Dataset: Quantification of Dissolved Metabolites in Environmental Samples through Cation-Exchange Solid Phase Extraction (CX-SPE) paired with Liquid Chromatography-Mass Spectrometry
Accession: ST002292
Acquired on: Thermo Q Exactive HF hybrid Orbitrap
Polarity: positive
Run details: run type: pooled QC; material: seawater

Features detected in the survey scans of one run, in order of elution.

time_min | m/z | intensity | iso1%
5.25 | 313.176 | 1.3e5 | -
5.25 | 244.134 | 5.0e4 | -
5.25 | 430.019 | 2.4e4 | -
5.25 | 121.029 | 2.3e4 | -
5.25 | 591.403 | 2.2e4 | -
5.25 | 115.051 | 2.1e4 | -
5.25 | 225.123 | 2.0e4 | -
5.25 | 520.355 | 1.9e4 | -
5.25 | 352.321 | 1.8e4 | -
5.27 | 679.998 | 2.2e4 | -
5.27 | 354.337 | 1.8e4 | -
5.27 | 183.102 | 1.8e4 | -
5.27 | 167.118 | 1.7e4 | -
5.29 | 467.088 | 2.8e4 | -
5.30 | 100.040 | 3.4e4 | -
5.30 | 212.898 | 3.4e4 | -
5.30 | 156.102 | 3.0e4 | -
5.30 | 512.504 | 2.9e4 | -
5.30 | 218.211 | 2.5e4 | -
5.30 | 150.113 | 2.2e4 | -
5.30 | 422.203 | 2.0e4 | -
5.30 | 118.111 | 1.8e4 | -
5.30 | 182.118 | 1.7e4 | -
5.32 | 678.997 | 1.4e5 | -
5.32 | 530.644 | 2.0e4 | -
5.32 | 391.190 | 2.0e4 | -
5.32 | 398.994 | 1.9e4 | -
5.32 | 252.138 | 1.9e4 | -
5.32 | 140.107 | 1.8e4 | -
5.32 | 163.087 | 1.6e4 | -
5.33 | 158.097 | 2.0e4 | -
5.33 | 212.164 | 1.8e4 | -
5.35 | 616.122 | 2.8e4 | -
5.35 | 165.139 | 2.0e4 | -
5.35 | 178.986 | 2.0e4 | -
5.35 | 141.139 | 1.8e4 | -
5.36 | 82.053 | 2.8e4 | -
5.36 | 252.940 | 1.8e4 | -
5.36 | 280.170 | 1.7e4 | -
5.38 | 153.066 | 2.1e4 | -
